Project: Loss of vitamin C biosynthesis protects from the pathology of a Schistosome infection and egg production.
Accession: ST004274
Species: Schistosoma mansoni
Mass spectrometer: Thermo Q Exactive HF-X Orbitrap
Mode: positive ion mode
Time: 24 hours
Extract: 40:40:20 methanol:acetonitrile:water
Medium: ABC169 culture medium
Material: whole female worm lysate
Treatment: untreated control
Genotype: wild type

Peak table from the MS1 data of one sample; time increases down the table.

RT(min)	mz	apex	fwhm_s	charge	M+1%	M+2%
12.10	247.165	7.0e5	18	-	-	-
12.10	327.079	3.3e5	19	-	-	-
12.10	147.101	3.1e5	8	-	-	-
12.10	186.123	2.4e5	40	-	-	-
12.10	435.145	2.3e5	13	-	-	-
12.10	156.080	1.9e5	32	-	-	-
12.10	817.807	1.8e5	11	-	-	-
12.10	385.027	1.8e5	7	-	-	-
12.10	187.126	1.8e5	18	-	-	-
12.10	419.314	1.6e5	207	-	-	-
12.12	358.199	1.8e6	13	1	13	-
12.12	148.109	6.5e5	15	-	-	-
12.12	359.163	4.2e5	16	-	-	-
12.12	207.050	3.3e5	24	-	-	-
12.12	185.068	3.3e5	16	-	-	-
12.12	413.163	3.2e5	16	-	-	-
12.12	375.137	2.3e5	18	-	-	-
12.12	869.207	2.3e5	10	-	-	-
12.12	111.091	2.0e5	18	-	-	-
12.14	129.102	2.0e6	16	-	-	-
12.14	102.091	3.6e5	16	-	-	-
12.14	225.380	2.8e5	30	-	-	-
12.14	385.152	1.3e5	15	-	-	-
12.14	77.817	1.1e5	7	-	-	-
12.16	194.117	3.7e5	13	-	-	-
12.16	80.049	3.0e5	21	-	-	-
12.16	194.084	1.4e5	17	-	-	-
12.16	185.092	1.4e5	16	-	-	-
12.18	112.075	4.3e5	11	-	-	-
12.18	147.103	3.7e5	15	-	-	-
12.18	101.107	1.9e5	11	-	-	-
12.18	130.077	1.4e5	10	-	-	-
12.20	147.127	2.6e5	5	-	-	-
12.20	178.058	1.5e5	19	-	-	-
12.22	130.083	3.6e5	16	-	-	-
12.22	147.124	3.4e5	8	-	-	-
12.22	130.059	3.3e5	8	-	-	-
12.22	363.046	2.6e5	29	-	-	-
12.22	837.274	2.0e5	11	-	-	-
12.22	130.090	2.0e5	17	-	-	-
12.22	147.099	1.8e5	19	-	-	-
12.22	130.092	1.5e5	14	-	-	-
12.22	81.045	1.3e5	31	-	-	-
12.24	899.687	3.4e5	3	-	-	-
12.24	266.160	1.9e5	25	-	-	-
12.24	114.066	1.5e5	76	-	-	-
12.26	147.117	1.0e6	7	-	-	-
12.26	130.089	4.1e5	19	-	-	-
12.26	246.180	3.3e5	13	-	-	-
12.28	385.028	1.8e5	22	-	-	-
12.28	239.094	1.7e5	10	-	-	-
12.28	144.065	1.5e5	48	-	-	-
12.31	160.075	2.5e6	60	-	-	-
12.31	162.076	2.7e5	23	-	-	-
12.31	255.097	2.5e5	25	-	-	-
12.31	162.112	1.3e5	17	-	-	-
12.31	590.424	1.1e5	11	-	-	-
12.33	79.990	2.0e5	135	-	-	-
12.33	207.017	9.0e4	16	-	-	-
12.37	127.086	1.3e5	31	-	-	-
12.37	124.039	1.1e5	7	-	-	-
12.39	295.102	1.3e5	16	-	-	-
12.39	178.122	1.0e5	19	-	-	-
12.41	915.123	1.3e5	11	-	-	-
12.43	177.102	4.0e5	39	-	-	-
12.43	175.107	2.5e5	10	-	-	-
12.43	161.079	2.5e5	48	-	-	-
12.43	387.209	2.0e5	19	-	-	-
12.43	1029.513	1.5e5	8	-	-	-
12.43	228.195	1.3e5	37	-	-	-
12.45	924.465	2.0e5	9	-	-	-
12.45	546.398	1.6e5	30	-	-	-
12.45	172.116	1.4e5	24	-	-	-
12.45	96.063	1.4e5	18	-	-	-
12.45	101.071	1.2e5	15	-	-	-
12.47	117.074	1.6e5	23	-	-	-
12.47	230.139	1.3e5	17	-	-	-
12.49	268.103	2.9e5	127	-	-	-
12.49	72.081	2.0e5	19	-	-	-
12.49	502.372	1.7e5	39	-	-	-
12.49	221.084	1.6e5	54	-	-	-
12.49	199.180	1.6e5	16	-	-	-
12.49	175.730	1.4e5	22	-	-	-
12.49	606.223	1.2e5	9	-	-	-
12.51	171.149	1.5e6	265	-	-	-
12.51	175.114	1.3e6	8	-	-	-
12.51	175.162	1.2e6	5	-	-	-
12.51	170.128	1.7e5	73	-	-	-
12.51	246.206	1.6e5	17	-	-	-
12.51	430.088	1.4e5	30	-	-	-
12.51	89.071	8.5e4	7	-	-	-
12.52	130.097	2.0e6	22	-	-	-
12.52	175.104	3.5e5	14	-	-	-
12.52	1029.639	1.9e5	13	-	-	-
12.52	140.001	1.2e5	11	-	-	-
12.54	197.100	1.4e6	16	-	-	-
12.54	78.956	1.9e5	25	-	-	-
12.54	98.060	1.3e5	34	-	-	-
12.56	158.092	1.5e6	22	-	-	-
12.56	177.123	3.8e5	24	-	-	-
